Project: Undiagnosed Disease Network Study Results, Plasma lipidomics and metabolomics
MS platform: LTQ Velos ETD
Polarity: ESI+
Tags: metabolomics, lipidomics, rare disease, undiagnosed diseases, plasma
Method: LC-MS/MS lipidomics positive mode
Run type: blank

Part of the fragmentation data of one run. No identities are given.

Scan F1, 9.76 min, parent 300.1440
107.9840 27
199.0812 6
213.0883 11
214.8262 22
225.0719 4
228.2454 5
240.2913 29
241.9474 6
243.9437 3
256.9889 4
264.1582 10
265.1277 4
268.8771 12
272.1389 3
281.9930 11
283.1740 77
284.1147 100

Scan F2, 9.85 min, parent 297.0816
100.1222 4
113.0453 4
156.1747 9
180.8955 5
214.9495 6
281.0510 100

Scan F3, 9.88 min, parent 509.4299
154.0554 29
356.2745 100
357.3036 4
478.3463 31
491.2200 4

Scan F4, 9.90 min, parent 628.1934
102.0911 73
133.0860 16
165.0135 11
184.1694 28
197.9911 9
244.1545 100
264.1312 9
281.0529 14
302.1972 26
326.2323 37
341.1421 10
355.0689 35
374.7679 9
382.1458 11
385.2673 40
386.2714 16
398.0737 8
411.7755 10
463.1686 10
467.6862 10
471.3463 10
541.4053 11
547.3198 10
569.0717 10
575.3843 11
602.1370 10

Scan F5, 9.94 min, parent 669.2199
179.0766 16
191.1056 9
285.3070 9
297.2608 11
319.2540 9
328.8553 11
350.6693 8
372.2960 8
427.3529 10
429.0657 9
431.3326 7
444.9921 8
449.0074 7
467.1842 8
492.1140 8
523.3130 13
527.3748 7
532.8806 7
547.4321 19
551.4153 13
552.4258 13
567.7700 10
583.9952 31
584.7817 21
586.0179 7
587.2120 19
609.0606 52
611.3714 100
624.6542 20
633.4303 21
641.1580 7
642.6897 9
649.0949 9
650.2551 9
651.2648 57
652.4655 24

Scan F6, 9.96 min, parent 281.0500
81.0761 11
101.0559 19
115.1419 3
121.1108 5
125.1031 5
134.1604 5
140.1168 21
149.1437 5
151.0934 10
161.1673 5
162.8935 3
164.9908 4
195.2524 11
196.9183 12
205.1874 28
206.0591 65
207.1707 98
209.0082 5
210.2412 4
220.1513 7
221.0345 23
222.9975 41
235.2928 18
235.9227 7
239.2242 10
245.2720 34
246.2867 9
253.1883 17
263.0415 100
264.0701 36
264.9100 22

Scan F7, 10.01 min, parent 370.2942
81.0873 8
95.1304 5
98.0762 10
123.0021 100
123.8825 6
147.0433 8
148.1756 9
149.0045 6
150.0536 6
154.0374 47
199.1198 17
216.9917 8
280.9496 42
281.9772 91
299.9813 12
339.2660 12
352.2824 3
355.0603 6

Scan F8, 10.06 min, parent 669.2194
239.1749 38
319.0684 15
391.1571 17
486.7310 12
533.7856 14
534.8453 6
550.7104 10
583.4427 16
609.2064 100
610.0778 16
633.0209 43
651.9235 77

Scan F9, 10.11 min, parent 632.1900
192.8952 4
207.0205 10
208.7820 8
210.0712 8
223.0303 29
224.0863 14
225.1813 48
226.0231 17
227.0642 9
297.3410 6
300.1276 5
301.1753 4
344.0157 4
355.0876 7
356.0962 7
357.1007 22
357.9703 11
359.0326 27
371.1363 34
372.1180 37
373.0526 100
374.0443 41
375.0439 96
391.2579 5
392.2443 4
433.1070 5
447.0966 32
448.0989 20
449.0352 32
515.2414 4
547.5656 4
575.0207 3
594.9684 10
597.0155 93
615.0368 31

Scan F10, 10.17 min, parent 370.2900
79.0525 4
81.1132 4
95.0885 8
123.0294 100
149.1106 4
154.0485 29
199.0731 28
217.1216 15
244.1171 3
278.2251 6
282.0978 7
339.2623 9
355.0313 78
362.1642 4

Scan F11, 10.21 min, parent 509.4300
122.9818 3
154.0583 27
356.2419 100
357.1423 4
478.4342 21
491.4183 4

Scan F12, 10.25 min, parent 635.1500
150.1543 4
242.1302 4
293.3502 4
336.3092 8
346.3035 4
354.2656 3
432.0043 8
433.9527 5
447.2273 3
473.0197 7
498.8869 15
517.2136 4
520.3358 6
521.1885 3
573.7407 3
575.1506 23
577.1057 27
599.3840 6
603.3911 5
615.8404 5
616.7844 15
617.5790 49
618.4824 100
623.4943 4
626.9383 9

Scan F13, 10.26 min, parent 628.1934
102.0910 100
184.1692 33
244.1538 90
258.3215 21
326.2303 49
354.8570 19
385.2713 51
444.2613 29
478.9248 16
598.8754 17

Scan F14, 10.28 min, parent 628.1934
177.0627 5
184.2126 8
202.1360 7
223.0412 58
241.1657 7
244.2433 44
245.1898 7
285.2773 5
296.9678 6
302.2525 5
326.3060 39
327.2911 7
355.0540 27
371.0713 100
385.3739 29
386.2967 6
389.0666 11
415.2558 29
429.0845 6
444.3511 18
445.1917 42
467.3113 23
493.1785 5
510.8692 5
527.3446 8
542.8904 8
565.4062 5
569.2144 5
570.8115 6
583.6430 5
590.6776 6
591.5665 5
593.1374 35
609.5165 12
610.4321 24
611.4202 41

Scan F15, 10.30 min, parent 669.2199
184.1140 11
228.2637 17
283.3075 29
311.2944 23
357.1172 33
371.2477 16
372.0995 10
384.0731 15
434.2855 15
482.4381 14
495.1025 20
505.3204 23
519.1121 14
531.3677 60
533.0144 23
537.2648 10
545.2640 20
553.1221 15
555.3958 15
571.3579 12
575.2943 14
583.7080 43
584.9475 44
586.8093 100
601.4276 11
605.7117 13
607.0793 33
609.1629 13
610.9894 80
625.1210 25
629.8120 10
633.4553 46
634.4590 23
640.4922 16
650.6917 64
651.8491 100

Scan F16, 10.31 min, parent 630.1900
223.0013 15
225.1339 9
311.2214 23
355.0468 10
356.0507 41
371.4167 21
372.0956 12
373.0585 63
374.9427 11
377.3252 49
378.1713 51
395.3923 10
397.1938 10
415.1762 78
416.2622 14
446.2613 18
447.1053 43
470.7199 20
482.1573 18
492.5015 10
512.6252 13
529.8605 20
544.9963 38
545.6490 13
549.1243 12
553.2728 12
573.0026 43
579.0206 10
586.8894 12
595.1635 50
598.6136 19
603.7346 9
611.7454 50
612.5168 100
613.5115 49
615.3224 14

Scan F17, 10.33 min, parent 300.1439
80.9207 20
109.0564 19
197.1157 8
199.0288 16
199.9542 28
214.9725 9
228.1787 6
232.0701 47
236.8663 8
240.1607 11
240.8227 12
242.0664 37
248.2548 37
256.9475 37
282.2717 58
283.1833 100
298.3389 8

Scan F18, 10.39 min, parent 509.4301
154.1745 33
356.2975 100
357.3637 4
478.4785 29
491.3440 3

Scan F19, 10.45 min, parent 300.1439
81.0557 13
100.0223 14
111.0382 11
116.1070 12
165.1150 29
183.1748 16
200.0353 19
209.1499 61
215.9353 20
218.2198 12
238.9703 12
240.1019 80
240.9286 32
245.2843 23
254.0406 14
258.2964 56
259.0382 21
268.1490 44
269.1929 13
282.1476 86
283.2167 100

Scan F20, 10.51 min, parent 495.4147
123.1403 6
140.0208 100
301.3701 8
324.7027 5
342.3114 95
343.3662 3
355.3358 27
356.3231 74
357.3294 22
377.2318 3
378.9746 3
410.7203 14
412.8033 3
419.4672 4
421.1082 6
433.8727 5
435.2736 19
437.4703 8
438.7762 4
450.9012 7
452.9662 5
459.1240 5
464.4753 32
477.4018 22
478.4310 23

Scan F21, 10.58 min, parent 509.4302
123.0977 4
154.0704 28
356.2387 100
357.2376 4
478.3284 31

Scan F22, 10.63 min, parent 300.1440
80.9738 8
161.2061 10
173.9629 24
186.0907 11
225.1598 9
227.2646 20
238.2799 7
242.2400 44
244.0747 8
265.0821 8
268.1060 11
281.9147 53
283.2457 100
284.2129 32

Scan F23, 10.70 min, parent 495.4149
123.0762 4
140.1054 81
141.0777 4
154.0389 16
250.1447 5
342.3005 50
343.1924 4
355.2234 19
356.2964 100
359.1730 3
409.8395 7
410.9410 8
413.3267 4
435.1784 5
436.8759 10
439.1704 11
464.3373 38
476.3647 3
477.3024 9
478.3709 42

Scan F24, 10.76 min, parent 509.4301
123.0518 3
154.0621 23
356.2833 100
478.3720 29

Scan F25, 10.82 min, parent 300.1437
139.0439 10
159.0500 8
200.1978 15
241.2679 11
256.0211 36
257.2368 45
258.1044 30
258.8618 7
266.9669 11
283.2454 100
284.2935 5

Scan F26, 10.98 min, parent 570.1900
371.1591 10
372.1643 8
373.1504 27
520.4109 8
521.0954 100
553.5281 5

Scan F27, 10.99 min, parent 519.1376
147.0656 25
149.0448 42
221.0848 8
278.8448 5
281.0510 100
299.0612 45
311.1748 5
326.9657 22
341.0185 15
344.9769 12
359.0320 6
409.1202 4
415.0343 20

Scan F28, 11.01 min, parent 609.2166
170.8541 15
228.0976 9
278.1443 9
296.1727 8
302.9395 10
309.2671 20
313.1374 7
349.3487 9
357.0160 19
401.2614 10
413.2628 9
414.8601 15
423.8558 13
426.1344 11
467.1341 10
472.9410 11
480.9377 17
490.0664 7
492.8216 10
504.3131 19
519.3187 7
523.7554 37
524.9241 11
527.0281 32
532.4482 11
546.2747 11
548.7733 10
549.7003 18
551.0427 67
565.7035 9
568.2322 14
569.6908 7
572.4409 32
573.2789 20
591.4097 64
592.3898 100

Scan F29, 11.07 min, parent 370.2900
98.0336 9
123.1040 100
154.1105 38
199.1572 32
217.0692 12
233.1761 5
339.1640 7

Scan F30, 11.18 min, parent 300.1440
108.0213 15
133.9433 6
151.1053 14
161.8244 3
171.0531 3
172.1320 2
200.1098 2
215.1226 6
218.1207 7
229.0990 11
236.9155 3
241.1150 5
242.1546 6
254.0392 10
258.2536 9
265.2508 4
282.1951 36
283.1721 31
283.8430 6
300.1411 100

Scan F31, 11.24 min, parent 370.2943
81.0710 7
98.0355 10
123.0111 100
154.1374 49
199.1224 34
217.1165 5
247.2140 5
272.2657 4
339.3027 8
370.2997 74

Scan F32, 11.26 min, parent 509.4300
154.0558 31
356.1922 100
357.2440 4
478.3133 25

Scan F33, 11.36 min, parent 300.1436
123.9717 18
182.1067 7
198.9391 22
200.1068 100
212.1056 18
215.1414 15
241.1099 40
242.1453 47
254.7646 5
257.0780 28
258.8820 7
266.1966 8
282.1014 61
283.2255 86

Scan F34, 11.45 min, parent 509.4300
154.1320 27
356.3217 100
357.3472 4
449.4525 3
478.3672 27
479.4829 3

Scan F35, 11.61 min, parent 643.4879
221.1393 13
255.1819 21
285.0778 32
328.1938 11
341.2619 18
359.8243 18
388.1457 17
403.3452 36
412.8331 12
429.2994 40
485.4254 20
493.2912 11
511.7790 14
547.1724 11
550.1923 10
553.1411 49
557.3150 42
558.1810 38
558.9413 45
561.2925 59
567.1848 15
569.1363 72
571.3414 10
583.3196 78
585.1215 86
585.8889 29
594.5995 17
596.2770 23
599.3128 77
602.2744 29
605.1500 31
613.1401 43
625.0889 65
626.4184 100
629.1330 11
634.8642 25

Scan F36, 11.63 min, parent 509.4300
123.0594 4
154.0596 30
356.1782 100
357.3250 6
478.3077 28

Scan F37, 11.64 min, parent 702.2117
149.0441 9
204.2511 4
207.0333 5
223.0636 32
225.0425 6
266.9993 17
281.0505 29
285.0096 18
297.0834 4
299.0622 14
310.7071 3
322.9524 3
323.1104 4
341.0172 45
355.0694 100
359.0283 21
371.1035 6
405.8253 4
429.0875 11
594.3152 4

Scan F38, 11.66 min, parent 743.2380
171.2065 25
189.8630 23
229.1082 37
276.0359 17
285.2839 31
302.1066 23
313.8423 45
385.3458 18
401.1988 38
425.3684 38
441.2195 52
454.2156 35
473.1984 56
520.4564 15
539.1826 25
549.7323 34
561.1118 20
572.6993 30
584.4745 60
599.9809 11
605.3849 22
607.5435 23
610.4736 24
620.7154 12
627.3861 33
657.7814 79
658.6364 64
660.9648 49
667.6367 24
680.1227 50
682.8484 11
685.3871 100
699.2078 37
707.3224 62
723.0833 21
724.3906 13

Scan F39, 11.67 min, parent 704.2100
206.9659 9
209.0070 4
223.0070 21
224.0044 10
225.0113 15
266.9991 4
281.0121 11
281.9987 4
282.9838 5
296.9255 9
297.9158 4
299.0556 9
315.1639 3
317.0966 3
341.0740 5
354.9686 21
356.0661 10
357.0038 22
370.9482 42
372.0319 23
372.9934 48
428.9955 35
429.9701 27
430.9805 89
445.0410 49
446.0465 28
446.9967 100
463.1284 4
464.1157 3
465.1557 6
521.1000 11
652.1577 3
653.1536 13
667.3922 7
668.8698 100
686.8123 10

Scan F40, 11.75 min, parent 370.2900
123.0228 25
154.1951 5
199.1564 3
355.0297 100
